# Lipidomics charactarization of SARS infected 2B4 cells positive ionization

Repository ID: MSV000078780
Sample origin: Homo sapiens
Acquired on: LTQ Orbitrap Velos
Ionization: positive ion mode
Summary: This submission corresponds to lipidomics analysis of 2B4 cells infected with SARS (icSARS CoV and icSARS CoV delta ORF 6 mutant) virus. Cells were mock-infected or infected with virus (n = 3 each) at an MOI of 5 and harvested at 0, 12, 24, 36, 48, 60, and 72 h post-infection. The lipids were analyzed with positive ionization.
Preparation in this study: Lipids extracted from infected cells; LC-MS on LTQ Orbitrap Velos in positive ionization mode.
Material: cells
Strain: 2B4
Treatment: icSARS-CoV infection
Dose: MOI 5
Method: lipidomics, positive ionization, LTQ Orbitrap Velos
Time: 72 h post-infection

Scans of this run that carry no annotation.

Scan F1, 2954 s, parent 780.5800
strong (>30%): 388.3273 392.3211 393.3193 394.3195
medium (5-30%): 387.3260 389.3245 639.6270 762.6470
weak (<5%): 184.0348 295.3244 419.3380 420.3339 721.5387 761.6269

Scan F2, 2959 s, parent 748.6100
strong (>30%): 184.0360
medium (5-30%): 185.0224 186.0402 364.2710 385.2995
weak (<5%): 730.5415

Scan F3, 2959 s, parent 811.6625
strong (>30%): 184.0108 751.5906 752.5771
medium (5-30%): 627.5691 628.5922 793.7021
weak (<5%): 184.8941 753.7307

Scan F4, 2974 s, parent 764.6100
strong (>30%): 184.0725
medium (5-30%): 185.0762 186.0768
weak (<5%): 124.9995

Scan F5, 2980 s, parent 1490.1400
strong (>30%): 744.6328 746.7360 758.6462 772.6879
medium (5-30%): 718.6614 720.6216 732.7254 745.8003 760.7465 770.7567 786.7484 927.7698 1431.1588
weak (<5%): 719.7150 730.6765 734.7836 747.7004 784.7867 901.6943 929.8683 955.8231 970.7202

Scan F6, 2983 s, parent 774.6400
strong (>30%): 184.0209
medium (5-30%): 184.9947 633.6030 731.5870
weak (<5%): 185.9892 390.2782 651.5691

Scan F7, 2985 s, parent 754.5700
strong (>30%): 613.6023
medium (5-30%): 362.2875 392.3106 393.3075 394.3153 736.6250
weak (<5%): 361.3059 363.2825 390.3068 418.3107 614.2535

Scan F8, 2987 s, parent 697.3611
strong (>30%): 323.3149 680.3249
medium (5-30%): 305.3140 340.0074 641.5464

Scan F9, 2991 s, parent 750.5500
strong (>30%): 364.2595 387.3029 390.2744 392.2764
medium (5-30%): 184.0307 359.2698 361.2692 609.5639 707.5461 732.5760
weak (<5%): 185.0027 186.0356 266.3306 365.2869 386.3926 414.3784

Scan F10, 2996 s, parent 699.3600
strong (>30%): 323.3166 324.3502 325.3203 682.3965
medium (5-30%): 307.3742 340.0281 341.1053 342.0011 681.6995

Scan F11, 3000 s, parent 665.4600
strong (>30%): 552.3292 553.3322 609.3944
medium (5-30%): 496.2666 497.2693 608.3914 665.4565
weak (<5%): 551.3292

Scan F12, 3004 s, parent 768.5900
strong (>30%): 627.5746
medium (5-30%): 184.0372 709.5813
weak (<5%): 379.3067 628.2726 725.5867

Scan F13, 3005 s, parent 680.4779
strong (>30%): 311.2746 624.4548 662.5331
medium (5-30%): 184.0110 323.1176 369.3524 537.4285 539.6306 568.3197 623.5419 663.5502
weak (<5%): 185.0755 211.1860 324.3991 370.3419 443.3821 500.8376 536.7928 561.7722 605.7515 606.5131 645.4565

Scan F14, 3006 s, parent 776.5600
strong (>30%): 385.2844 392.2786
medium (5-30%): 184.0242 390.2814 591.5962 635.5981 733.5505 758.6115
weak (<5%): 185.0175 387.2948 392.8930 732.5827

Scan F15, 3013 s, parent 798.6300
strong (>30%): 184.0000
medium (5-30%): 184.9599 657.6059
weak (<5%): 186.0679 655.6100 656.6407 755.5599

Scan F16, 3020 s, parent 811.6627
strong (>30%): 184.0343 752.5998
medium (5-30%): 628.5742 751.5736 793.7079
weak (<5%): 185.0424 627.5912 656.5989

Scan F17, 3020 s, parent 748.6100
strong (>30%): 184.0207 607.5825
medium (5-30%): 185.0004 185.9971 364.2447 385.2626 605.6041 606.6205
weak (<5%): 608.3680 730.5409

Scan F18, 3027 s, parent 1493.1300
strong (>30%): 732.5786 733.6421 746.7336 747.6454 760.6638 761.7069
medium (5-30%): 605.6411 606.6135 705.6838 720.6871 735.7475 748.6033 758.6560 759.7692 772.7892 773.6947 774.6992 775.7284 788.7025 789.7309 930.8538 1434.2473

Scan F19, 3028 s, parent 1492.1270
strong (>30%): 746.6587 760.6663
medium (5-30%): 605.6007 732.6799 734.7556 745.6285 747.7214 772.7585 774.6862 786.7366 1433.2544
weak (<5%): 704.6836 706.8195 720.6809 733.7298 744.8516 748.6633 758.7361 773.6533 788.6833 929.7040 972.8323

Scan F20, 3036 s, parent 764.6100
strong (>30%): 184.0726
medium (5-30%): 185.0762 186.0769
weak (<5%): 124.9993

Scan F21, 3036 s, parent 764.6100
strong (>30%): 183.9993
medium (5-30%): 184.9773 186.0029 378.2613 584.6066 623.5291
weak (<5%): 264.2230 387.2620 746.4990

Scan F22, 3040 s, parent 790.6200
strong (>30%): 184.0230
medium (5-30%): 185.0282 186.0236 406.3187 605.6090 649.6387
weak (<5%): 610.6403

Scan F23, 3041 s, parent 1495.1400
strong (>30%): 734.7344 735.6584 760.6321 761.7302
medium (5-30%): 607.6198 706.6226 707.7224 732.4537 733.6981 746.7697 747.6936 748.7379 749.7809 762.7852 763.6694 774.8230 775.6358 788.8043 789.7498 803.7715 918.1350 1436.3021

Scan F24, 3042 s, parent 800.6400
strong (>30%): 184.0223
medium (5-30%): 185.0203 757.5720
weak (<5%): 186.0033 659.6329

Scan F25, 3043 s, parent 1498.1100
strong (>30%): 734.6187 735.6770 736.6526 737.7075 761.6624 762.7126 763.6758 764.7167
medium (5-30%): 721.7351 723.0380 732.5207 733.6337 744.6943 760.6187 766.6177 776.9867 792.0399 794.4431 806.9705 1132.9292 1439.3164 1489.7571

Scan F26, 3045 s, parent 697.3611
strong (>30%): 323.3152 680.2825
medium (5-30%): 305.3141 340.0276

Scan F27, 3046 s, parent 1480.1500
strong (>30%): 720.6447 734.6487 746.6759 760.6993
medium (5-30%): 692.8121 718.5834 719.7362 721.5673 732.6305 733.7404 748.7036 761.7006 762.7067 774.7870 776.8065 903.8257 917.7483 943.7859 1421.2570
weak (<5%): 735.7072 747.7097 788.8003

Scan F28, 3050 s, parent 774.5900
strong (>30%): 184.0147 633.6157
medium (5-30%): 185.0014 390.2811 632.6283 731.5151
weak (<5%): 185.9960 385.2778 605.6251 631.6109 634.2277

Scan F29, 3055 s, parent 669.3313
strong (>30%): 295.2293 613.4608 651.5939 652.3475
medium (5-30%): 277.2493 339.9364 473.3566 529.4003 557.3959 595.4746 612.4996 650.7452
weak (<5%): 283.3033 311.3051 501.3958 545.5750

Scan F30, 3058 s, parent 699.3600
strong (>30%): 323.3055 325.3228 682.3616
medium (5-30%): 280.3047 305.2610 324.3422 340.0844 341.0125 342.0701 681.4991
weak (<5%): 153.1830 643.6217

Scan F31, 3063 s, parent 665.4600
strong (>30%): 609.4464
medium (5-30%): 552.3999 553.4108 608.5014
weak (<5%): 610.1353

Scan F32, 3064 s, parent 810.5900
strong (>30%): 184.0544 751.6101
medium (5-30%): 625.5770 627.6118 669.6378 750.6300
weak (<5%): 185.0229 629.7061 630.7142 647.6867 655.6102 752.5863

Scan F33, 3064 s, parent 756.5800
strong (>30%): 184.0726 364.2909
medium (5-30%): 95.0852 146.9814 294.3152 295.3173 363.2881 365.2939 392.2943 393.2946
weak (<5%): 107.0851 109.1006 121.1003 296.3190 391.3143 394.2963

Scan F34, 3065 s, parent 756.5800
strong (>30%): 364.2967 365.2950 392.3163 393.3045 394.3023 615.6172 738.6445
medium (5-30%): 184.0337 363.3041 366.2649 697.5777
weak (<5%): 391.4014 614.6749

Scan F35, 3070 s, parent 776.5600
strong (>30%): 184.0187 385.2807 392.3018
medium (5-30%): 390.2956 591.5739 635.5986 733.5612 758.5916
weak (<5%): 184.9830 294.2941 387.2930 577.5917

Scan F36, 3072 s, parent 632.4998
strong (>30%): 503.2505 614.6985 615.5037
medium (5-30%): 264.2355 265.2420 266.2312 267.2653 275.2906 291.2469 293.2732 294.3004 321.3026 341.3189 347.2813 349.3079 447.1822 557.6177 558.7765 559.4526 577.4296 613.7112
weak (<5%): 391.3297

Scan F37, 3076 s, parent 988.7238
strong (>30%): 970.7485
medium (5-30%): 291.0414 411.0930 518.5225 557.4205 577.9496 600.5109 628.8158 629.7288 646.6568 651.1939 672.6266 681.7130 715.7888 808.8677 871.6062 876.1188 944.4612 971.6494
weak (<5%): 701.6183 790.8804 920.6106

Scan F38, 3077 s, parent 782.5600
strong (>30%): 184.0183 641.6216 723.5284
medium (5-30%): 364.2673 365.2510 418.3156 599.5425 627.5657 764.6349
weak (<5%): 366.2454 390.2767 391.2678 392.2849 393.2794 417.3521 419.3156 613.5594 640.6451 722.7748 724.2029

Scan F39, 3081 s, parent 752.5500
strong (>30%): 392.2883
medium (5-30%): 361.2962 364.2738 611.5684 734.5809
weak (<5%): 389.3183 392.9442

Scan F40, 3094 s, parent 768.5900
strong (>30%): 627.5543
medium (5-30%): 184.0094 709.5647 725.5522
weak (<5%): 406.3081 407.3257 628.2085

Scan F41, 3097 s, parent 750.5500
strong (>30%): 364.2535 387.3055 390.2842 392.3010 732.5814
medium (5-30%): 184.0417 359.2653 361.2745 365.2435 609.5792
weak (<5%): 185.0264 186.0393 266.2607 366.2626 707.6468

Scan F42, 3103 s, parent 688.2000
strong (>30%): 91.0572 149.0442 221.0833 225.0423 287.0052 343.0140 359.0276 360.0273 361.0242 362.0243 363.0220
medium (5-30%): 151.0409 167.0548 222.0835 223.0798 226.0424 227.0384 285.0085 301.0569 341.0161 345.0145 357.0654

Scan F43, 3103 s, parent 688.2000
strong (>30%): 431.0739 432.0695 433.0689
medium (5-30%): 342.9702 343.9860 344.9891 355.0390 356.0282 357.0384 358.0318 359.0339 429.0778 430.0893
weak (<5%): 220.9921 222.9953 341.0394 341.9910 447.0612 449.0717 655.1580 671.2328

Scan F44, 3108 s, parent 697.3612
strong (>30%): 323.2816 680.2641
medium (5-30%): 305.2802 339.9601 641.4925
weak (<5%): 585.4803

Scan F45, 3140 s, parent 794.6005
strong (>30%): 184.0266 653.6086 735.5861
medium (5-30%): 614.6489 639.6190
weak (<5%): 184.9012 406.3133 526.3797 611.5923 632.6669 736.3160

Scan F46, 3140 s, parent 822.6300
strong (>30%): 184.0391 681.6373
medium (5-30%): 762.6383 763.6461
weak (<5%): 185.0198 554.4129 637.6594 804.4797

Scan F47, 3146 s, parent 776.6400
strong (>30%): 184.0418
medium (5-30%): 185.0269 186.0194 385.2907 392.3392 733.5947 758.6296
weak (<5%): 390.2976

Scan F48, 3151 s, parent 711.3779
strong (>30%): 337.3139 694.2992
medium (5-30%): 319.3009 339.9764 655.5513
weak (<5%): 692.8373

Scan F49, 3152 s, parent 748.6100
strong (>30%): 184.0087
medium (5-30%): 184.9817 186.0006 364.2492 385.2616 607.5914
weak (<5%): 605.6754 606.6110 730.5633

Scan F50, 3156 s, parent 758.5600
strong (>30%): 184.0175
medium (5-30%): 390.2728 391.2831 392.2611 419.3117 596.6447 617.6152 740.6699
weak (<5%): 184.8239 367.3224 368.3429 369.3185 418.3380 420.3074 589.7077 739.6594

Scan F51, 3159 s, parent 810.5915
strong (>30%): 184.0447 751.6154
medium (5-30%): 625.5810 627.6614 628.7335 629.6667 630.6782 647.6956 648.6988 669.6780 750.6542 752.5844
weak (<5%): 184.9645 631.7360 632.6915 641.6520 646.7940 792.7466 793.5401

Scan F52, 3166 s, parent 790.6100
strong (>30%): 184.0153 605.5893
medium (5-30%): 184.9971 649.5623
weak (<5%): 185.9961

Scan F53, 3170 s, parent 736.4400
strong (>30%): 184.0479 362.3950 379.4035 380.4128 719.4811
medium (5-30%): 185.0560 186.0692 294.3007 322.0176 323.0059 361.3857 589.6204 590.6874 611.6148 612.6668 718.7496
weak (<5%): 378.3634 595.5529

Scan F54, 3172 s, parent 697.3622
strong (>30%): 323.3013 641.5376 680.2879
medium (5-30%): 305.2906 339.9909
weak (<5%): 585.4603 679.0670

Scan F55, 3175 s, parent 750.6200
strong (>30%): 184.0725
medium (5-30%): 185.0762 186.0770

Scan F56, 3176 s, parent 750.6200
strong (>30%): 184.0262 364.2661
medium (5-30%): 185.0162 186.0266 387.2958 390.2825 392.2902 609.6556 732.5801
weak (<5%): 359.2488 361.2911 707.5267

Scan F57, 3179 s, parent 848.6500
strong (>30%): 184.0220
medium (5-30%): 552.3829 707.6718 789.6212
weak (<5%): 538.5107 663.7680 788.6544

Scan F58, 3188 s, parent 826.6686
strong (>30%): 184.0087 627.5851
medium (5-30%): 185.0132 685.7240 783.6418 808.7165
weak (<5%): 641.7011 646.6841 767.6594

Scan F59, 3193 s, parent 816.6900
strong (>30%): 184.0185
medium (5-30%): 185.0236 186.0343 797.7416 798.7607
weak (<5%): 631.6870 757.5656

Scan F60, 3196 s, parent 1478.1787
strong (>30%): 718.5746 732.6689 746.6430 760.7217 774.7632 775.7542
medium (5-30%): 692.6171 703.7041 704.6708 706.7192 719.5974 720.7343 734.6869 744.7367 748.7385 758.6102 772.7075 788.7030 789.7216 957.7958 958.8379 1419.1875

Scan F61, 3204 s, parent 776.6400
strong (>30%): 184.0273
medium (5-30%): 185.0326 186.0268 392.2739 652.6461
weak (<5%): 385.2640 758.5887

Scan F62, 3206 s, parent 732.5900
strong (>30%): 184.0422 392.2983 393.3028 394.2938 591.6019
medium (5-30%): 339.2888 340.2838 341.3050 714.6330
weak (<5%): 364.2373 365.2607 366.2642 592.2177

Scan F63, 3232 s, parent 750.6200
strong (>30%): 184.0219 184.9955
medium (5-30%): 186.0140 364.2499 387.2831 390.2762 392.3205 732.5611
weak (<5%): 359.3080 361.2443 609.5756 626.5915
